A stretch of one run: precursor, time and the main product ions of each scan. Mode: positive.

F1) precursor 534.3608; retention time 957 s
big peaks [>20%]: 376.1753,377.1780,433.2393
mid-size peaks [5-20%]: 319.1083,320.1118,321.1147,375.1717,432.2369
small peaks [<5%]: 431.2308,445.6795,489.3003

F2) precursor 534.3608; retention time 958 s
big peaks [>20%]: 433.2830,488.4112,489.3692
mid-size peaks [5-20%]: 432.2859
small peaks [<5%]: 431.2415,487.5334

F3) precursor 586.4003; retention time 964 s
big peaks [>20%]: 431.3877,487.3698,526.4143,569.4918
mid-size peaks [5-20%]: 239.0256,251.1500,261.1691,272.1737,281.2855,292.1889,294.2973,358.3718,373.3073,380.2747,381.1306,407.4275,453.3553,483.4032,501.5008,505.5207,510.4156,512.3333,523.4990,528.5411,531.0555,532.8724,539.3257,541.2421,544.4340,545.3903,547.2615,551.2565,563.1650,567.6415,568.6445,577.5536

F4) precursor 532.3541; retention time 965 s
big peaks [>20%]: 375.1715,376.1753,431.2338,432.2374,488.3009
mid-size peaks [5-20%]: 195.0024
small peaks [<5%]: 314.1787,320.1130,339.2867,368.0045,487.2948

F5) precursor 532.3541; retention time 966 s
big peaks [>20%]: 432.2741,487.4041,488.3369
mid-size peaks [5-20%]: 431.2944

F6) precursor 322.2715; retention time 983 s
big peaks [>20%]: 304.2855,305.3175
mid-size peaks [5-20%]: 156.1280,201.1393,207.2445,237.0723,263.3151,277.2375,287.3278
small peaks [<5%]: 96.0521,124.0654,135.0576,149.0835,165.1645,167.9773,194.1222,198.1543,214.9742,231.1137,233.1010,234.1936,238.1385,247.9187,258.3091,279.3161,286.1942,288.1485,294.3438

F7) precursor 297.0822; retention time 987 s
big peaks [>20%]: 219.0674,279.2245,280.2158,281.0352
mid-size peaks [5-20%]: 181.0417,205.0779,225.1767,244.2241,261.2598,262.2168
small peaks [<5%]: 137.1712,169.1601,191.0728,209.0802,234.2085,239.2628,251.3004,265.3144

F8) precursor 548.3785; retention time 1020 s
big peaks [>20%]: 184.0040,513.3724,531.3307
mid-size peaks [5-20%]: 273.1644
small peaks [<5%]: 313.3170,529.8451

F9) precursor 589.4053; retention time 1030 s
big peaks [>20%]: 503.3641,554.5392,571.4540,572.4807
mid-size peaks [5-20%]: 165.1319,288.2237,290.1676,292.3380,305.2715,310.2148,345.2830,349.2867,361.4404,374.3069,375.1696,385.3006,386.3593,397.7624,423.3371,447.0656,449.6684,450.2834,476.5836,483.4299,486.2427,497.2444,505.0158,515.3723,517.9919,527.5421,531.3145,543.4950,544.3326,547.0884,553.4377,564.1130

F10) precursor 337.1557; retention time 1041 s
big peaks [>20%]: 277.3437,319.2466
mid-size peaks [5-20%]: 123.0402,153.1244,223.2007,249.1828,253.1586,279.3083,281.3272,295.2961,309.3841,320.2033
small peaks [<5%]: 135.0154,140.1740,149.1664,167.1538,185.1988,187.1129,199.1642,207.1572,209.1162,215.1920,219.2573,235.2182,261.2636,263.0910,267.3167,292.2452,305.1900

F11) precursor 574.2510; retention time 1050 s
big peaks [>20%]: 167.9798,463.2218,528.2453,574.2505
mid-size peaks [5-20%]: 90.9763,184.0729,185.9899,464.2233,485.2050,506.2618,529.2522,531.2121
small peaks [<5%]: 94.9643,97.8575,100.1120,128.9527,130.0406,167.9206,285.1078,344.0022,375.0641,461.3741,503.0450,519.6702

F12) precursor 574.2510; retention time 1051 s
big peaks [>20%]: 506.3787,528.2974,529.4711,556.4797
mid-size peaks [5-20%]: 227.0920,291.2468,321.2519,389.2754,419.2386,427.3347,461.4627,463.3449,464.3220,477.4187,479.2563,489.4407,511.3771,512.3192,513.3945,514.2963,515.3762,517.3991,531.3672,555.4415,557.4019
small peaks [<5%]: 167.9741,220.1698,233.1096,294.2207,313.2113,433.2503,476.5569,486.0825,493.4364,518.6307,532.4033

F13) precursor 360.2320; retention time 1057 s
big peaks [>20%]: 201.0997,244.2677,268.1721,275.0078,285.2212,300.1748,316.3762,325.1760,333.9411,342.3079,343.3566
mid-size peaks [5-20%]: 122.0507,140.0214,157.1152,166.0375,180.1400,206.1079,215.1678,238.9713,245.0422,246.2589,251.1837,258.1836,297.2842,298.3245,302.3109,303.3554,315.2167,317.2595,324.2919,328.2136,332.3251,339.3460
small peaks [<5%]: 296.2394,344.3353

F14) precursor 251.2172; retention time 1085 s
big peaks [>20%]: 217.1778,223.2367,233.1614,235.2844
mid-size peaks [5-20%]: 109.1456,115.0881,121.1170,123.0347,125.0688,135.0851,151.1493,175.0669,191.1956,193.1668,195.2276,209.0312
small peaks [<5%]: 69.0734,97.0819,111.0856,113.1134,148.0744,149.1863,153.1956,155.0796,161.1680,167.1779,177.1863,181.1636,183.1566,216.0741,218.0245

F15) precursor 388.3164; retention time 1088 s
big peaks [>20%]: 269.2470
mid-size peaks [5-20%]: 128.9536,206.9764
small peaks [<5%]: 90.0326,90.1087,104.1029,275.2135,326.8963,385.7455

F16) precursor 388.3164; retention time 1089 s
big peaks [>20%]: 325.3162,343.3109,370.3635,371.3718
mid-size peaks [5-20%]: 149.0386,162.8346,187.1137,227.1068,231.1755,264.2489,275.1764,287.2060,303.0638,314.2284,328.3241,329.7104,330.3775,332.2920,343.9410,348.8867,353.3535
small peaks [<5%]: 123.0248,154.1474,156.8358,167.8319,200.0702,212.2685,230.2876,236.1781,258.2746,263.2993,268.2936,285.3144,304.0290,333.0316,368.3242

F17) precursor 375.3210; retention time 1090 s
big peaks [>20%]: 107.0051,124.9973,134.9813,170.0703,172.0842,188.0437
mid-size peaks [5-20%]: 93.0049,97.0905,109.1084,111.0066,116.9987,142.1037,153.0596,155.0547,171.1421,173.1246,202.1337,216.1497,217.2032,319.3349,357.3419
small peaks [<5%]: 79.0162,91.0357,123.1252,141.1698,249.2550,284.2255,312.2885

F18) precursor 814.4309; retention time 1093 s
big peaks [>20%]: 629.6570,703.3904
mid-size peaks [5-20%]: 207.8919,419.3275,606.5866,607.6750,627.5017,628.5958,715.5388,726.5927,727.6449
small peaks [<5%]: 183.9732,209.0128,221.9032,531.3499,585.2796,587.2753,701.8255,729.0588,783.6498,794.6733,796.2896

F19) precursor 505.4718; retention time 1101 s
big peaks [>20%]: 278.2111,364.2986,487.3308,488.3449
mid-size peaks [5-20%]: 243.1497,261.0971,363.3908
small peaks [<5%]: 121.0391,159.0428,165.1461,228.1494,365.1291,417.3693,445.4738,459.2799,489.2522

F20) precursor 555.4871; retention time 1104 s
big peaks [>20%]: 243.2237,261.1709,278.2535,328.1558,415.3614,537.4335,539.6185
mid-size peaks [5-20%]: 177.0848,326.2529,327.2179,329.1778,497.3194,538.5302,547.1435
small peaks [<5%]: 133.0826,149.0937,196.0211,210.1874,219.1296,222.0230,237.1610,260.2326,316.3497,325.3322,331.2714,335.2765,413.3905,418.9418,456.3655,458.9765,461.4720,479.7934,495.3766,511.5542,525.6729,546.3793

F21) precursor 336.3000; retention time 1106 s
big peaks [>20%]: 109.0562,135.1090,161.0228,177.1585,198.1833,201.1252,210.0089,220.1862,244.3083,262.3236,276.0606,279.2937,280.2917,281.3513,292.3123,294.1866,319.3435
mid-size peaks [5-20%]: 92.9825,109.9925,131.1446,143.1324,145.1318,153.1420,174.0295,204.1719,208.1331,212.1433,214.2029,238.1992,248.1792,252.1782,263.2879,266.0989,277.1891,291.2943,308.3362

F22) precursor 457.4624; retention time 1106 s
big peaks [>20%]: 228.2318,229.2354,230.2383
mid-size peaks [5-20%]: 104.9913,128.9535,175.7825,181.0770,204.9780,295.8239,309.2119,408.4724
small peaks [<5%]: 297.0425

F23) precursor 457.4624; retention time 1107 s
big peaks [>20%]: 228.1519,229.1535,230.1408

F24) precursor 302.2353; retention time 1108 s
big peaks [>20%]: 285.2527
mid-size peaks [5-20%]: 169.1215,267.2496,284.3035
small peaks [<5%]: 144.9792,171.1530,188.1758,218.1279,232.1859,243.2349,256.2417,281.9037

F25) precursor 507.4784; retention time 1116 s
big peaks [>20%]: 279.2053,422.2460,447.4309,489.3513
mid-size peaks [5-20%]: 228.1211,262.0588,278.3314,297.1315,301.2156,348.2227,350.3560,393.4417,409.4436,419.4713,420.3213,421.4391,431.5091,449.3926,450.3101,462.3042,463.1848,475.4943,490.4724
small peaks [<5%]: 243.2574,285.0146,320.2775,361.3070,364.2834,373.4489,408.4658,454.3317,464.4087,471.4473,472.2945,480.4166,499.3896

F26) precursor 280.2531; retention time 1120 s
big peaks [>20%]: 245.2091,263.2105
mid-size peaks [5-20%]: 262.1558
small peaks [<5%]: 156.0640,164.1738,165.1724,178.1571,179.1608,224.1761,243.1695,244.2278

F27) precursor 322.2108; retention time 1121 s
big peaks [>20%]: 304.2871,305.2949
mid-size peaks [5-20%]: 128.1106,128.9313,157.0088,165.0404,178.2198,180.1072,185.0800,201.1736,209.0361,210.1148,238.1856,243.8564,250.1997,263.2424,265.1490,277.1054,277.9905,280.2482
small peaks [<5%]: 148.9222,150.0224,152.0441,162.0126,163.1835,183.0368,211.1092,216.0502,218.1224,229.2017,245.3072,246.2975,276.2281,281.1932,286.2835,293.1569

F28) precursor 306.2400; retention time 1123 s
big peaks [>20%]: 132.9657,165.1414,218.2029,251.0667,270.2802,271.3132,288.3116,289.2574
mid-size peaks [5-20%]: 83.0984,107.0570,162.0994,169.2052,174.0778,186.2119,187.2257,188.1344,191.2187,193.1023,200.1609,222.2145,244.2079,250.2209,255.2147,260.3118,264.1541,278.1848
small peaks [<5%]: 95.0986,96.1140,164.1132,166.0953,170.0897,177.1094,180.2011,183.1632,194.1974,262.0037

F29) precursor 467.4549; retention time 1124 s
big peaks [>20%]: 228.2332,240.1983,449.3904,451.4573
mid-size peaks [5-20%]: 104.1100,353.2284,393.2009,407.3799,411.1934,421.4045,450.4547,458.9124
small peaks [<5%]: 135.0291,195.2314,239.2520,240.9358,283.2658,309.2217,319.2655,322.2412,327.1594,337.2731,347.1431,349.3561,353.9309,363.3678,383.3416,391.4517,403.4030,409.2351,423.1133,432.3914,435.3095,458.2761,459.7403

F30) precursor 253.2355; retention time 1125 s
big peaks [>20%]: 218.1756,235.1129,236.1708
mid-size peaks [5-20%]: 193.1212,211.0688
small peaks [<5%]: 59.0868,109.1378,123.0768,127.9658,137.1432,138.0761,141.1012,151.1007,152.0815,165.1016,179.0382,194.9807,207.1837,217.1714

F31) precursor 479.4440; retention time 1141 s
big peaks [>20%]: 250.1699,251.1718,252.2144,419.3080,420.2568,421.4331,461.3904
mid-size peaks [5-20%]: 462.4473
small peaks [<5%]: 181.0333,227.0608,232.0979,237.2453,244.7561,277.0941,309.1996,391.3690,405.3350,406.3823,407.4191,413.6689,422.2564,423.2029,426.9296,443.4262

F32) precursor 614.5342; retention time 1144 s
big peaks [>20%]: 475.4060,502.4426
mid-size peaks [5-20%]: 460.4474,501.4248
small peaks [<5%]: 140.1323,363.3028,503.4326,542.5769,597.5530,599.5363

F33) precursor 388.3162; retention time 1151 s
big peaks [>20%]: 328.1417,332.2040,346.3719,370.3626,371.2968
mid-size peaks [5-20%]: 183.0535,258.9999,262.9430,267.2638,269.3123,276.0116,287.1942,294.2314,303.2390,307.6809,310.3484,314.1829,329.2058,343.3487,344.3638,345.1286,349.2931,350.3672,353.3057,361.3422
small peaks [<5%]: 107.0894,135.0312,151.1211,215.2721,223.1745,251.2708,256.2678,261.2928,317.2542,325.3532,331.2492

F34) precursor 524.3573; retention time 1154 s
big peaks [>20%]: 184.0732
mid-size peaks [5-20%]: 185.0768,186.0775

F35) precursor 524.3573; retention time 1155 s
big peaks [>20%]: 184.0214,185.0106,506.4076
mid-size peaks [5-20%]: 186.0292
small peaks [<5%]: 124.9224,504.4586,507.3404

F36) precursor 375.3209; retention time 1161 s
big peaks [>20%]: 125.0225,142.0211,155.0290,171.0151,172.0648,173.1030,188.0338,216.1165,217.2371,357.3378
mid-size peaks [5-20%]: 93.0108,97.0547,107.0618,109.0824,111.0669,134.9748,137.0108,151.0574,153.0407,170.1346,202.0836,261.2577,284.3283,316.2744,319.2262
small peaks [<5%]: 78.8958,122.9160,143.1120,221.1167,231.2147,235.1487,263.3025,291.1407,293.1683,317.3332,358.2979

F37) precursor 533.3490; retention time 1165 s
big peaks [>20%]: 392.3492,488.4728,515.5316,524.9290
mid-size peaks [5-20%]: 191.0052,207.0515,313.3213,316.3215,376.1919,391.3217,421.3380,473.3544,474.3576,475.3027,477.3320,489.3119,498.4652,505.0470,516.4297
small peaks [<5%]: 179.1948,193.0395,197.0315,236.2612,254.1165,288.2572,333.8768,371.1928,372.1086,393.6864,405.1246,413.2451,417.3304,451.2874,457.2753,487.3723,506.2895

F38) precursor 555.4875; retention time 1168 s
big peaks [>20%]: 261.2126,278.2602,497.4404
mid-size peaks [5-20%]: 243.2273,415.3902,537.4573,538.5919,547.3082
small peaks [<5%]: 163.1290,252.0392,414.4923,450.7391,467.3781,495.3930,512.4167,513.3385,523.5267

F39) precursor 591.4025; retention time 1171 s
big peaks [>20%]: 533.4136
mid-size peaks [5-20%]: 367.3795,466.8555,505.3381,573.5444,574.4441
small peaks [<5%]: 313.0842,449.8428,471.3352,486.3548,506.2746,507.3830,534.0735

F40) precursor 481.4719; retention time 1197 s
big peaks [>20%]: 254.2014,340.2847
mid-size peaks [5-20%]: 228.1681,339.3300,463.3406
small peaks [<5%]: 341.2268

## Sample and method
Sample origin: Homo sapiens
MS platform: LTQ Orbitrap Velos
Sample: treatment: mock infection; method: lipidomics, positive mode; material: Calu-3 2B4 cells; time: 24 hours
Data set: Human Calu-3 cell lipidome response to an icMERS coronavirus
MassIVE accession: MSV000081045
